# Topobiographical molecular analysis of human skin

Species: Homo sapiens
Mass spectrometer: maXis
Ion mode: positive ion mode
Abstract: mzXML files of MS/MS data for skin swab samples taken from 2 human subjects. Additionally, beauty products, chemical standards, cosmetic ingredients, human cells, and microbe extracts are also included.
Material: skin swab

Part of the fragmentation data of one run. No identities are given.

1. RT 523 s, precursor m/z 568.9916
strong (>30%): 115.1115 173.1539 231.1946 269.7183
medium (5-30%): 117.0902 174.1556 185.1290 214.1550 233.1747 243.1762 270.2208 272.1951 289.2352 291.2158 298.7393 299.2491 301.2187 301.7134 327.7621 347.2793 356.7803 552.4981

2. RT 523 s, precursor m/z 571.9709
strong (>30%): 173.1524 231.1956 233.1743 243.1788 269.7179 298.7390 299.2368 568.9343 569.4396 569.9355
medium (5-30%): 115.1111 117.0909 174.1590 175.1304 214.1525 241.1982 261.1079 264.2642 272.1960 330.7358 337.1067 552.4984

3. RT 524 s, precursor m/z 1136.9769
strong (>30%): 173.1533 289.2385 337.1029 363.1795 385.2356 455.1775 471.3407 571.3488 628.3777 639.4713 673.4479 848.9857 956.5807 1119.7858 1133.7126 1134.8121

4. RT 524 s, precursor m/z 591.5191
strong (>30%): 227.2025 335.2161 337.0974 365.1375 588.5308 588.8773 589.4310
medium (5-30%): 173.1477 181.1194 195.1029 219.1335 272.2267 280.1771 309.2014 309.2328 327.2032 336.1289 560.4088 571.9526 579.8911 580.3810 587.9059

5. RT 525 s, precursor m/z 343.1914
strong (>30%): 163.0758
medium (5-30%): 91.0265 105.0335 129.0065 164.0787 165.1285 190.1535 201.0307 254.2066 281.2464 284.2823 309.2014 334.2433 340.3855 341.2626
weak (<5%): 261.1131

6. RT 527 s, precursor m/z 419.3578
strong (>30%): 127.1470 149.0238 217.1575
medium (5-30%): 105.0770 128.1543 133.0439 133.1013 143.0004 149.1278 150.0259 158.1095 167.0324 171.1371 191.1760 195.1208 218.1586 231.1641 293.1813 337.1044 337.2126 357.2061 404.3397

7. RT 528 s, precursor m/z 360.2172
strong (>30%): 163.0756
medium (5-30%): 105.0330 164.0780

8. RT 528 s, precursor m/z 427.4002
strong (>30%): 409.3457
medium (5-30%): 119.0853 121.0986 129.0562 147.0831 161.1322 189.1077 191.1796 205.1972 231.2133 249.1835 259.2371 267.2080 269.1877 391.3356 394.3667 407.3308 410.3510 411.3528 425.2921 425.3332 425.3750

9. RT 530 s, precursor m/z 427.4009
strong (>30%): 409.3453 410.3477
medium (5-30%): 109.1011 127.1098 127.8776 155.1410 159.1162 173.0981 183.1644 207.2122 208.1779 213.1618 229.1892 246.2341 269.1918 327.2632 391.3374 392.3360 407.3602 413.3709 425.2844 425.3729

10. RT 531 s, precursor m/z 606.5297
strong (>30%): 117.0900 173.1509 231.1938 365.1343 366.1414 597.9587 598.4595 598.9566 600.4324 604.5450
medium (5-30%): 115.1099 269.2534 272.1910 300.2473 337.1045 543.3751 599.9421 600.9293 603.4473 603.4927 604.4208 604.5018

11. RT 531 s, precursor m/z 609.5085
strong (>30%): 115.1106 173.1516 598.4539 600.4374 606.4677 606.9664 607.4649
medium (5-30%): 155.1046 173.1184 233.1750 295.2309 298.7367 301.2209 423.3631 424.3619 463.3581 577.4855 597.9575 598.9579 600.9417 607.0375 607.9718

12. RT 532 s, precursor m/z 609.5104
strong (>30%): 423.3610 597.9508 606.4660 606.9680 607.4683
medium (5-30%): 115.1125 173.1527 231.1891 233.1724 269.7198 283.2783 298.7378 405.3536 424.3661 598.4591 598.9584 600.4376 600.9316 607.9672
weak (<5%): 117.0910 174.1542 299.2402

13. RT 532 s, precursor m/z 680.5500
strong (>30%): 327.0789 337.1038 365.1372 383.1410 439.2035 663.4533 664.4570
medium (5-30%): 251.0453 261.1070 283.2685 284.2649 307.1058 328.0807 338.1052 366.1391 384.1443 440.2073 495.2682 496.2732 607.3914 608.3947 665.4619

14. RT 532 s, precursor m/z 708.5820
strong (>30%): 365.1337 383.1378 439.2035 663.4534
medium (5-30%): 109.0996 147.1182 251.0451 270.2494 327.0811 328.0905 366.1394 367.1373 384.1406 386.1461 440.2061 495.2661 496.2677 551.3528 607.3989 664.4592 665.4634 706.6118

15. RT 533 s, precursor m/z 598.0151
strong (>30%): 173.1530 231.1951 233.1740 269.7162 270.2252 298.7408 327.7578
medium (5-30%): 115.0742 115.1139 117.0897 141.1105 174.1623 243.1728 251.1809 289.2368 290.2339 296.1955 317.1726 343.2333 356.7831 405.3156 560.4957

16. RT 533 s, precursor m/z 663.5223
strong (>30%): 327.0770 328.0807 383.1382 439.2011 607.3896
medium (5-30%): 119.0876 141.1189 251.0468 272.1976 273.1925 284.2759 310.2726 322.9055 384.1416 440.2125 495.2658 496.2545 551.3315 608.3961 609.3936 657.1556 661.4713

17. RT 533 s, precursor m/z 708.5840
strong (>30%): 327.0763 365.1349 366.1388 383.1385 439.2029 495.2637 663.4515 664.4507
medium (5-30%): 251.0464 307.1065 328.0820 329.0787 367.1318 384.1441 440.2056 441.2136 496.2700 607.3972 665.4536 705.5054 706.4907 708.5768

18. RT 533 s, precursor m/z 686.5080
strong (>30%): 101.0643 116.1163 117.0911 118.0897 139.0620 157.0997 199.1438 239.1934 241.2056 307.2558 321.2408 330.7378 341.3073 385.1385 440.2151 441.2079 592.4430 618.5160 666.4648 681.4651 683.4596 683.5115

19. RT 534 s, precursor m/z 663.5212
strong (>30%): 327.0772 383.1391 439.2011 607.3906 608.3947
medium (5-30%): 251.0469 279.1566 283.2624 327.7685 328.0781 384.1420 437.0617 440.2038 495.2699 496.2647 551.3298 607.4584 609.4028 621.4379 623.4390 661.4489 661.5164

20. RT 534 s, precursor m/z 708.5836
strong (>30%): 365.1339 383.1410 439.2016 663.4530 664.4570
medium (5-30%): 251.0456 327.0796 328.0898 363.1680 366.1368 384.1437 440.2074 495.2668 496.2708 607.3850 608.3972 608.4307 665.4602 666.4673 706.6328
weak (<5%): 162.0465 441.2155

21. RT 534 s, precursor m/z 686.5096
strong (>30%): 173.1522 257.1446 305.1837 367.2343 388.2822 412.2951 419.2319 440.2088 441.2112 505.3494 552.3195 619.5057 666.4638 683.4478 683.4911 684.6731
medium (5-30%): 149.1327 297.2778 325.3109 483.8555 611.9251 665.4559

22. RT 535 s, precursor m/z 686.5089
strong (>30%): 173.1520 253.2193 281.2410 285.7055 301.2208 308.1255 321.2494 441.2115 496.2628 650.5649 665.4576 666.4589 667.4478 684.5121
medium (5-30%): 155.1037 161.1339 213.0455 233.1752 328.0870 386.2471 682.5652 683.0120

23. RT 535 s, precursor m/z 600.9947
strong (>30%): 117.0905 173.1533 231.1936 272.1931 597.9538 598.4533 598.9550
medium (5-30%): 115.1111 116.1141 214.1563 234.1752 243.1742 269.7239 270.2221 289.2371 298.7386 299.2404 301.2136 327.7597 330.2381 365.1343 599.4521

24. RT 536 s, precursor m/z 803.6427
strong (>30%): 112.0862 141.1130 733.4983
medium (5-30%): 117.0910 142.1203 242.1821 283.2620 290.2166 357.7661 439.2050 440.2072 491.3936 495.2665 496.2753 551.3235 607.3947 734.5165 765.3799 800.6351 801.5231 801.5787 801.6775

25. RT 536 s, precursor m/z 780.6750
strong (>30%): 116.0786 289.2422 337.1084 365.1377 778.5521
medium (5-30%): 107.0880 115.1132 117.0896 118.0871 173.1515 231.1995 325.2653 365.2514 366.1369 414.3117 415.1499 465.3854 777.5281 777.6171 777.9084 778.6722 778.8166

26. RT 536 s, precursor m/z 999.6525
strong (>30%): 337.1039
medium (5-30%): 338.1086 685.4328 686.4421
weak (<5%): 339.1126 340.1141

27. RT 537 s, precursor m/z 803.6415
strong (>30%): 141.1132
medium (5-30%): 98.0724 112.0865 141.9229 142.1168 179.1714 183.0997 239.8362 283.2625 440.2051 491.3692 495.2688 496.2652 551.3255 553.4736 607.3802 664.4611 733.5026 734.5193 735.5073 768.6346 801.5490

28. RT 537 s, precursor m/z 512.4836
strong (>30%): 193.1204 211.1325
medium (5-30%): 99.0454 105.0710 113.0601 121.1009 137.0948 147.1218 159.1188 169.0870 175.1160 177.1281 184.0644 194.1252 195.1405 212.1386 242.1979 323.2522 451.4063 469.2932 477.4042 488.2743

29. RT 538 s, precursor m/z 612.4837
strong (>30%): 608.9444 609.4484 609.9481 610.4510
medium (5-30%): 115.1130 117.0897 167.1483 173.1514 214.1560 231.1964 243.1744 277.2126 289.2386 295.2297 301.2209 349.2581 427.3113 445.3226 600.4324 600.9390 601.4321 610.9514

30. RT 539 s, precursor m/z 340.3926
strong (>30%): 105.0324 163.0757 338.1076
medium (5-30%): 141.1095 218.0786 255.8456 267.1467 279.2266

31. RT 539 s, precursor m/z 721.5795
strong (>30%): 283.2637 685.4384
medium (5-30%): 159.0813 261.1105 284.2626 308.2343 310.2833 331.1866 385.3106 395.3610 439.2029 445.3817 449.3138 511.4245 663.4638 703.6248 717.2021 718.6147 719.4350 719.5344 719.6156 721.5702

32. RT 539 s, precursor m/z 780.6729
strong (>30%): 99.0774 115.1118 116.0819 117.0900 118.0916 173.1541 175.1333 233.1728 255.2294 269.7202 291.2173 365.1411 626.9544 663.4457 778.5380 778.6361 778.6825
medium (5-30%): 111.1171 638.0807 647.4164 771.9915 775.5865

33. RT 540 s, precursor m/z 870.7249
strong (>30%): 867.6594 868.1560 868.6600
medium (5-30%): 117.0911 173.1532 214.1501 231.1931 232.1973 243.1800 255.2311 279.2285 297.2849 323.1844 330.7561 371.2616 427.3051 457.0086 613.1460 849.5089 861.1506 868.5870 869.1618

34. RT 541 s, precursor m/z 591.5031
strong (>30%): 117.0927 159.1389 165.0982 173.1557 231.1924 251.1287 262.2508 283.2614 293.1840 295.2109 315.1989 323.2939 324.2969 327.7543 573.4701 574.4745 577.5038 586.4092 589.3997 589.4437 589.5331 589.7410

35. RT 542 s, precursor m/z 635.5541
strong (>30%): 175.1314 233.1732 243.1706 269.7169 283.2639 284.2677 315.2025 337.1055 626.9672 627.4758 627.9683 628.4908 632.4971 632.5825 633.4677 633.5325 633.5890
medium (5-30%): 109.0996 117.0916 308.2901 321.2535 347.2249

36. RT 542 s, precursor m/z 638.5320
strong (>30%): 626.9688 635.4911 635.9901 636.4899 636.9863
medium (5-30%): 115.1109 117.0926 143.8340 173.1546 289.2335 297.2780 298.7473 309.2803 327.7507 356.7876 396.7914 436.3100 452.0024 455.0893 607.4891 627.4692 635.4113

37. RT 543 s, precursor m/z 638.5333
strong (>30%): 635.4896 635.9905 636.4876
medium (5-30%): 115.1134 173.1544 231.1919 233.1735 269.7136 289.2408 387.2643 405.3163 543.3918 626.9776 627.4790 627.9798 628.4783 629.4551 629.9485 633.9225 635.8965 636.9915 638.5349

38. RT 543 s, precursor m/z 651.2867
strong (>30%): 337.1051
medium (5-30%): 338.1080 339.1122 649.5101

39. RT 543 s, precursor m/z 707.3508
strong (>30%): 365.1346 439.2021 663.4513
medium (5-30%): 251.0459 309.2800 310.2822 327.0775 363.1763 366.1393 383.1369 384.1445 440.1997 495.2668 496.2691 607.3902 664.4543 665.4540 705.5151
weak (<5%): 283.2569 367.1387 687.6017 704.6471

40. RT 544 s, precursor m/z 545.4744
strong (>30%): 178.1351 192.9358 212.1325 215.1812 223.1580 237.1099 238.2318 255.9472 261.1419 262.1490 271.1964 284.2707 298.3105 328.9250 337.1007 340.8813 369.3329 370.9855 379.3657 447.3178 507.4210 535.8876

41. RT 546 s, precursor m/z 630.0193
strong (>30%): 115.1106 173.1529 231.1951 283.2643 626.9742 627.4769 627.9783
medium (5-30%): 117.0899 175.1327 214.1543 232.1958 233.1752 269.7198 270.2212 289.2343 298.7392 301.2206 309.2803 345.1981 411.3599 626.7819 628.4741

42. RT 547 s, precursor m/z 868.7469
strong (>30%): 113.0664 115.1113 117.0895 154.1297 159.1363 166.1293 173.1542 174.1489 197.1287 231.1985 233.1753 234.1767 241.1531 243.1736 253.2115 337.1070 347.2766 387.3268 429.2806 513.8190 650.5106 692.5605

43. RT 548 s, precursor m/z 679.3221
strong (>30%): 337.1041 365.1353
medium (5-30%): 283.2612 338.1087 366.1376 367.1403 383.1435 439.2009 663.4581 676.6018 677.6080
weak (<5%): 284.2719 327.0760 477.3716 635.4608 636.4510 664.4560 677.4833

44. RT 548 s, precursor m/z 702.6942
strong (>30%): 309.2775 365.1362
medium (5-30%): 97.0963 109.0995 127.1546 155.1087 216.1477 226.9521 269.2484 289.1576 290.7217 301.2125 310.2856 337.1019 397.3495 417.2338 503.3975 682.3579 685.5905 699.5332 700.4879 700.6033

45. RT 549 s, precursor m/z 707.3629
strong (>30%): 365.1347
medium (5-30%): 269.2467 283.2612 310.2845 366.1390 703.4949 703.6232 704.5363 704.6359 705.4872
weak (<5%): 123.0758 151.1083 270.2544 309.2788 327.7574 365.0425 367.1466 401.9523 426.2877 663.4402 687.6136

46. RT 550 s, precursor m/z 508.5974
strong (>30%): 102.0963 137.0994 163.0681 177.1095 179.1105 181.1651 219.2162 221.1369 227.2368 236.2333 256.2625 267.1951 284.2906 337.1046 340.1951 340.3675 392.7377 437.3693 488.2652 490.4380 493.6975 506.4603

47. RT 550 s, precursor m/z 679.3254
strong (>30%): 337.1049 365.1352
medium (5-30%): 283.2647 338.1054 366.1376 367.1423 676.6061 677.6115
weak (<5%): 284.2659 337.1799 383.1486 663.4504

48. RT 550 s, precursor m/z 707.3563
strong (>30%): 365.1353
medium (5-30%): 269.2473 271.1897 284.2625 309.2786 310.2821 366.1389 703.6238 704.6387 705.4702 705.5167 705.6320
weak (<5%): 161.0962 270.2537 311.2840 334.1600 337.0984 367.1490 439.2107 447.2976 704.1831 704.4976

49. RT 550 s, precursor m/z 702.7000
strong (>30%): 309.2802 365.1335
medium (5-30%): 95.0901 173.1573 269.2447 270.2485 270.3015 271.1860 283.2682 290.7523 297.1988 298.7399 308.2514 310.2810 359.7662 389.2648 412.4000 447.2863 503.4048 659.3898 685.5868 700.5327

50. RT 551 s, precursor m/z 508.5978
strong (>30%): 102.0883 144.1403 202.1687 206.9690 207.1025 211.9820 239.2118 244.2196 250.1905 251.1948 256.2636 257.2625 269.2458 284.2927 285.3043 302.3109 309.2822 337.1042 464.2928 465.3842 469.3276 493.3861

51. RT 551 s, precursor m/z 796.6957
strong (>30%): 227.2015
medium (5-30%): 101.0563 111.0814 129.1534 147.1121 167.1097 219.0620 227.1679 227.9928 228.2042 257.1446 283.0938 291.2544 309.2808 311.2084 342.9070 356.7819 366.1415 493.3619 567.4116 745.4511 793.6729

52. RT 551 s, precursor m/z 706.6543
strong (>30%): 365.1357
medium (5-30%): 269.2470 271.1885 309.2785 310.2824 366.1396 439.2016 503.3827 703.6317
weak (<5%): 117.0911 207.1407 262.7127 313.2989 368.1417 372.2477 447.2982 464.3999 672.5512 689.5671 703.4594 703.5045 704.6303

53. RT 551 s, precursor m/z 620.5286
strong (>30%): 617.4373
medium (5-30%): 115.1143 117.0939 173.1547 219.2162 231.2005 249.2071 269.2487 269.7200 289.2422 327.7650 335.2186 347.2469 365.1327 365.7867 390.3300 598.4739 617.8031 618.4504 618.5082 618.7711 618.8403

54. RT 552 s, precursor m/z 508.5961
strong (>30%): 102.0922 256.2658 257.2682 284.2940 285.2946 470.3334
medium (5-30%): 91.0607 112.0453 123.1178 133.0829 209.1054 211.7821 224.1719 257.0360 298.3104 306.9088 308.3106 315.2868 355.9784 491.3322 492.4081 492.4699

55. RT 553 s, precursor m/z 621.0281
strong (>30%): 173.1553 175.1348 269.2437 269.7231 617.4357 618.4415 618.5222 618.9710 619.4426 619.4854 619.5257
medium (5-30%): 213.1647 231.1943 233.1687 340.9326 356.7772 375.2870 380.2957 388.2781 418.3244 594.3414 619.3978

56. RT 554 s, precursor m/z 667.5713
strong (>30%): 115.1107 117.0925 157.1187 173.1535 214.1553 231.1961 232.2008 233.1719 243.1762 658.9720 664.5353 664.9965 665.0306 665.5095
medium (5-30%): 93.0697 203.1652 255.1559 330.2323 623.9160 664.5576 665.5577 666.0342

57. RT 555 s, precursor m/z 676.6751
strong (>30%): 337.1037 365.1358
medium (5-30%): 283.2621 284.2658 338.1069 366.1385 674.5900
weak (<5%): 241.2189 269.2474 379.2480 477.3582

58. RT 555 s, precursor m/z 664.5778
strong (>30%): 115.1120 173.1537 270.2267 283.2643 356.7780 655.9956 656.4953 658.4718 662.0016 662.5533
medium (5-30%): 117.0894 232.1907 233.1788 269.2480 271.1911 289.2389 309.2762 403.2661 656.9973 657.4981 659.4823 661.4877

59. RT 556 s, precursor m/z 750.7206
strong (>30%): 283.2623 309.2766
medium (5-30%): 105.0690 107.0799 165.1133 227.2020 228.2017 255.2279 269.2428 270.2523 301.7143 310.2783 312.2952 319.9786 418.2552 469.3404 487.3387 568.4208 703.5343 746.6532 747.6495 748.6612

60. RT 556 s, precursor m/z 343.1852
strong (>30%): 105.0339 163.0753
medium (5-30%): 76.9340 106.0352 112.0853 121.9030 141.1023 164.0784 170.0838 205.0768 247.8310 249.1851 261.1070 271.2077 273.1464 307.1981 309.2017 340.3932 341.2577 341.2682

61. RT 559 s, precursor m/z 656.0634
strong (>30%): 115.1107 173.1536 231.1941 269.7200
medium (5-30%): 117.0913 174.1559 175.1326 233.1758 272.1912 291.2170 298.7382 299.2386 301.2193 309.2766 310.2789 327.7607 337.1075 338.1062 357.2854 401.2291 653.5164 654.5266

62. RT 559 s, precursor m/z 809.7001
strong (>30%): 283.2627 284.2675 337.1030 365.1362 499.3427
medium (5-30%): 117.0920 173.1530 175.1321 177.1044 192.1276 211.1723 231.1959 237.2234 281.2473 366.1342 491.4034 801.6039 806.5924 807.0920 807.5325 807.6485 807.6726

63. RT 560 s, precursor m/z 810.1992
strong (>30%): 173.1541 283.2617 365.1344 499.3421 808.6797
medium (5-30%): 111.1193 115.1130 117.0904 177.1151 233.1772 281.2438 284.2675 337.1013 366.1407 500.3374 615.1026 807.1039 807.5215 807.5730 808.1440 808.5210 808.5911
